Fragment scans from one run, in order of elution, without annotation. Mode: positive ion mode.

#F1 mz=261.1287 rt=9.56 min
91.9646 <32>  163.0784 <42>  189.0832 <28>  245.0462 <34>  261.1294 <999>

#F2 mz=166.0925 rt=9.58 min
81.0422 <21>  83.0588 <24>  84.0430 <66>  84.0778 <17>  115.0680 <23>  123.0901 <15>  124.0854 <646>  125.0726 <29>  125.0835 <36>  126.0765 <17>  148.0883 <50>  150.0560 <21>  166.0950 <999>

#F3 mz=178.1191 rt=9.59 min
119.0454 <151>  138.1024 <61>  178.1217 <999>

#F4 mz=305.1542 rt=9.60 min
80.9453 <46>  113.0586 <60>  168.0330 <30>  190.0134 <51>  204.0921 <69>  212.2389 <97>  264.1333 <35>  305.1566 <999>

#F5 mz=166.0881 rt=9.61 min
84.0441 <98>  107.0565 <44>  123.9954 <33>  124.0857 <999>  125.0665 <27>  125.0832 <84>  138.1009 <24>  148.0818 <55>  149.0719 <30>  149.0876 <38>

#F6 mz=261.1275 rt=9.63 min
90.9777 <49>  217.1048 <63>  231.0746 <56>  242.0912 <42>  259.2736 <61>  261.1283 <999>

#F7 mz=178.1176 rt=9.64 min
91.0520 <832>  119.0482 <999>  136.0719 <242>  146.0835 <378>

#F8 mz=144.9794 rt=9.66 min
102.0652 <88>  121.9649 <999>  131.9620 <491>  144.9796 <367>

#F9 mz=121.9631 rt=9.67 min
121.0747 <200>  121.9635 <999>  122.0553 <136>  122.0954 <751>

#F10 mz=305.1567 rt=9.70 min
101.0612 <31>  168.0318 <65>  189.0094 <46>  190.0175 <100>  213.2393 <31>  250.1422 <38>  258.0065 <88>  286.1681 <67>  303.1090 <41>  305.1563 <999>

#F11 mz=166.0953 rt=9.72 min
83.0591 <102>  84.0417 <21>  113.8877 <21>  124.0849 <888>  125.0747 <39>  126.0672 <23>  133.0490 <23>  148.0863 <29>  149.0823 <23>  166.0962 <999>

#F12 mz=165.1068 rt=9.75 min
83.0591 <70>  84.0433 <131>  122.0794 <115>  123.0762 <111>  124.0859 <999>  125.0635 <111>  148.0887 <147>

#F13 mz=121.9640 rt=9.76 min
83.0594 <375>  121.9622 <999>

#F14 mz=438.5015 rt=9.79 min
87.0428 <86>  98.9820 <304>  109.0253 <113>  121.0972 <86>  190.8931 <70>  203.1208 <70>  233.0245 <54>  268.1553 <59>  268.9990 <70>  319.1818 <57>  419.1969 <62>  436.2217 <51>  436.4481 <62>  438.5008 <999>

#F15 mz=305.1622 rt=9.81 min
87.9723 <825>  91.0537 <999>  108.9982 <630>  113.0553 <543>  132.9838 <717>  151.0064 <543>  168.0300 <608>  170.0279 <521>  171.9921 <521>  174.0997 <781>  178.0735 <651>  190.0272 <868>  212.2337 <955>  257.1374 <738>

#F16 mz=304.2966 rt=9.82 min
132.9725 <122>  134.9746 <122>  168.0362 <285>  170.0271 <235>  190.0166 <199>  201.1159 <112>  208.1683 <173>  221.1042 <173>  258.0009 <97>  302.3003 <122>  304.2947 <999>

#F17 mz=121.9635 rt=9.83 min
81.0446 <718>  82.0645 <999>  121.9629 <750>

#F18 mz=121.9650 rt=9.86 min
121.9620 <999>  122.0679 <754>  122.0933 <715>  122.1280 <126>

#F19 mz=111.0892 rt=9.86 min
106.0122 <74>  111.0900 <999>

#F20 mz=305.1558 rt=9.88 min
80.9474 <46>  91.0535 <60>  148.0099 <49>  168.0357 <102>  190.0163 <80>  212.2368 <168>  213.2345 <40>  220.1404 <38>  244.0740 <57>  259.0474 <37>  303.1313 <40>  305.1555 <999>

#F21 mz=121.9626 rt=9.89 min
121.9674 <650>  122.0691 <201>  122.0937 <999>

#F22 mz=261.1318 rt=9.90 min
90.9766 <109>  171.0596 <57>  175.0641 <40>  201.0739 <37>  203.0256 <40>  219.1572 <37>  259.2828 <37>  261.1279 <999>

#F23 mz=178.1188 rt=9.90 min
90.9578 <76>  90.9752 <64>  119.0445 <162>  124.0706 <67>  134.0917 <76>  137.0939 <51>  161.0779 <76>  178.1212 <999>

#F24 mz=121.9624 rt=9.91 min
81.0689 <138>  121.9643 <999>

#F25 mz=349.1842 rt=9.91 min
227.2098 <59>  237.0540 <36>  347.0193 <47>  347.1646 <45>  347.2258 <43>  347.3376 <41>  349.1808 <999>

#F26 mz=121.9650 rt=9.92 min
83.0528 <179>  121.9632 <999>

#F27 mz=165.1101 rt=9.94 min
124.0843 <941>  147.0883 <61>  148.0868 <260>  150.1172 <98>  159.0340 <86>  165.1110 <999>

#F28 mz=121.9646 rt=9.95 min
105.9291 <218>  107.7859 <166>  121.9633 <999>

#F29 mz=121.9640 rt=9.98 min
76.5776 <66>  121.9640 <999>

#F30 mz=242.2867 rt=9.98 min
85.0993 <999>  106.9462 <157>  201.0811 <134>  212.1015 <209>

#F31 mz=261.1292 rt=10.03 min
87.9752 <37>  125.0310 <36>  133.9914 <30>  134.0674 <49>  148.0055 <43>  215.0501 <56>  246.0479 <43>  249.0072 <41>  259.2741 <32>  261.1287 <999>

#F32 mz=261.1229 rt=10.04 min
90.9742 <999>  160.1002 <380>  179.1099 <281>  192.9011 <281>  221.1454 <225>  242.9754 <225>

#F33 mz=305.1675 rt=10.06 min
91.0534 <504>  147.0119 <160>  155.9637 <168>  168.0369 <999>  170.0295 <392>  172.9913 <192>  189.0343 <272>  189.0894 <224>  192.0163 <232>  201.1232 <224>  212.2099 <160>  212.2357 <695>  212.2713 <224>  303.1456 <280>

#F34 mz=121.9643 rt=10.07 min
121.0820 <50>  121.9649 <999>  122.0957 <207>

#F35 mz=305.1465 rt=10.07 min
91.0530 <165>  104.0063 <307>  168.0364 <999>  172.9907 <134>  190.0207 <149>  212.2407 <732>  258.0045 <370>  303.1398 <613>

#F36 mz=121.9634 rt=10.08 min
83.0578 <117>  90.9351 <117>  121.9636 <999>

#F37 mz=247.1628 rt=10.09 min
95.0115 <74>  124.0338 <58>  124.0845 <999>  125.0887 <195>  162.1025 <71>  165.1112 <137>  206.1455 <55>  229.0613 <55>  247.1630 <264>

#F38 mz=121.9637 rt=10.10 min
108.0558 <67>  121.9646 <999>

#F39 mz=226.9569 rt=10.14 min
90.9745 <999>  91.0602 <31>  97.0666 <33>  111.1156 <54>  142.9952 <43>  158.9618 <242>  159.0882 <38>  171.0547 <31>  184.1991 <71>

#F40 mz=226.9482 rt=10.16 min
90.9751 <999>  97.1016 <40>  111.1182 <35>  112.9896 <24>  136.0762 <44>  143.9584 <50>  158.9624 <279>  171.0766 <40>

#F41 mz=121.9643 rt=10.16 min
121.0757 <182>  121.9627 <848>  122.0690 <696>  122.0934 <999>

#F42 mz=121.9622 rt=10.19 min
105.0468 <84>  121.9653 <999>

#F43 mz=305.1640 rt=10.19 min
87.9772 <753>  91.0517 <770>  151.0121 <410>  168.0377 <442>  170.0285 <524>  190.0172 <344>  210.9220 <278>  212.2355 <311>  212.9369 <262>  247.1144 <377>  258.0060 <786>  303.1343 <999>

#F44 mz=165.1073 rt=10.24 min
83.0582 <110>  90.9740 <49>  122.9864 <65>  124.0863 <526>  125.0692 <54>  148.0582 <43>  148.0869 <179>  149.0789 <43>  165.1112 <999>

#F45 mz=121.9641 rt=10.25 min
105.0675 <74>  121.9636 <999>

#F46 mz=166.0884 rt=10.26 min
83.0570 <69>  84.0412 <60>  84.0645 <65>  85.0369 <49>  123.0784 <57>  124.0854 <999>  125.0789 <24>  125.0888 <31>  126.0882 <27>  137.0915 <49>  148.0803 <45>

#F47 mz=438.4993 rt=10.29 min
98.9813 <39>  104.0071 <41>  123.0550 <38>  130.0650 <39>  158.9676 <51>  177.1616 <43>  181.0480 <41>  233.0167 <39>  233.0397 <50>  258.0170 <67>  259.1706 <60>  395.2757 <65>  436.1881 <41>  438.5013 <999>

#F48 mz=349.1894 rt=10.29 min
82.9637 <116>  184.8854 <56>  207.1094 <100>  207.1411 <96>  221.0794 <60>  306.1759 <90>  328.8862 <126>  347.1836 <80>  347.2602 <73>  349.1842 <999>

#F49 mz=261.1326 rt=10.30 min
90.9755 <999>  173.9164 <968>  202.0943 <812>  237.9990 <750>  259.1843 <906>

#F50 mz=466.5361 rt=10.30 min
121.0985 <34>  147.0112 <34>  162.9951 <61>  179.0595 <44>  233.0198 <66>  252.8739 <37>  267.1132 <39>  283.1765 <61>  301.0297 <36>  330.0288 <41>  407.2320 <43>  442.8584 <41>  464.4391 <36>  466.5356 <999>

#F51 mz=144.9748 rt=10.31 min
85.0378 <25>  104.0449 <40>  121.9641 <999>  123.9671 <26>  131.9600 <330>

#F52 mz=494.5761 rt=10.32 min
85.0966 <914>  133.0861 <510>  190.8786 <468>  191.0195 <999>  201.1591 <446>  219.7932 <553>  243.8008 <425>  253.1021 <532>  368.9846 <532>  396.2297 <510>  424.9646 <616>  447.2544 <446>  451.0044 <574>  455.0015 <999>

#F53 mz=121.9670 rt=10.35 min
95.0573 <359>  121.9665 <999>

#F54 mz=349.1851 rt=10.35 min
80.9465 <65>  132.9846 <65>  190.0190 <73>  203.0598 <49>  235.0898 <41>  347.1587 <194>  347.2496 <63>  349.1813 <999>

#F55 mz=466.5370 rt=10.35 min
90.9742 <75>  147.0146 <58>  168.0300 <40>  255.0010 <37>  270.0118 <37>  271.0776 <41>  277.0260 <40>  327.8706 <38>  333.0045 <40>  399.2597 <80>  410.2312 <41>  425.0158 <37>  464.4878 <40>  466.5350 <999>

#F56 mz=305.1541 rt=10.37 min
87.9744 <35>  104.0102 <100>  148.0054 <50>  168.0364 <70>  170.0262 <189>  190.0195 <205>  192.0178 <48>  212.2315 <35>  246.0988 <67>  258.0153 <89>  263.9860 <52>  303.1488 <96>  303.1784 <35>  305.1575 <999>

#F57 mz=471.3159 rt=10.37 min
105.0013 <852>  109.0978 <794>  147.9949 <764>  156.9998 <735>  170.0313 <735>  190.0206 <970>  206.1102 <881>  221.1099 <823>  226.9422 <999>  288.8782 <852>  301.0012 <970>  306.7971 <735>  400.9881 <823>  468.5653 <940>

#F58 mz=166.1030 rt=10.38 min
83.0580 <75>  84.0418 <104>  123.0793 <50>  124.0844 <999>  138.0880 <29>  148.0837 <179>  149.0850 <34>

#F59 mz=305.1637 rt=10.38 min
87.9756 <358>  91.0526 <179>  104.0071 <388>  147.0153 <261>  155.9665 <343>  161.0508 <164>  168.0346 <492>  169.0391 <239>  170.0299 <768>  190.0203 <358>  212.2338 <999>  231.1206 <306>  247.1351 <216>  303.1245 <224>

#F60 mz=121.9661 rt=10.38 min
108.9433 <108>  121.9621 <999>

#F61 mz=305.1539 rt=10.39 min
91.0525 <205>  107.9697 <61>  132.0006 <56>  147.0124 <49>  168.0374 <52>  170.0306 <54>  189.9959 <78>  190.0188 <223>  191.0107 <56>  253.9913 <56>  261.1299 <59>  303.0839 <59>  303.1446 <143>  305.1552 <999>

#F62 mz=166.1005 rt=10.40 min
82.9372 <54>  83.0558 <31>  110.0815 <67>  123.0930 <41>  124.0849 <999>  125.0754 <110>  146.0817 <43>  148.0828 <48>  149.0692 <57>  151.0086 <41>

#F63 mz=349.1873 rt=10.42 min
164.0473 <46>  170.0281 <69>  190.1320 <52>  279.8923 <86>  295.1534 <46>  331.1402 <60>  347.1277 <55>  347.1728 <178>  349.1835 <999>

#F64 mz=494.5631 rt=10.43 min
113.1209 <56>  133.1001 <59>  158.9620 <54>  169.0466 <44>  190.0206 <44>  223.9449 <42>  233.0126 <54>  239.9842 <42>  242.2882 <61>  275.0080 <56>  381.0556 <53>  445.2904 <50>  472.7960 <51>  494.5638 <999>

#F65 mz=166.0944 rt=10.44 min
83.0556 <43>  84.0433 <40>  84.0628 <23>  85.0349 <18>  85.0483 <19>  109.0567 <15>  122.0854 <24>  124.0847 <330>  125.0672 <81>  125.0860 <40>  137.0438 <26>  147.9313 <14>  148.0869 <20>  166.0959 <999>

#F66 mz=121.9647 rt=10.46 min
121.9649 <999>  122.1016 <252>

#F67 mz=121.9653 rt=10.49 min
121.0349 <143>  121.0699 <71>  121.9652 <999>  122.0952 <254>

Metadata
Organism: Homo sapiens
Instrument: maXis impact HD
Extract: 90% ethanol-water
Material: stool (fecal swab)
Method: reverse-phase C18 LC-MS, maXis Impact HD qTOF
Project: American Gut Phase 1 - Metabolomics
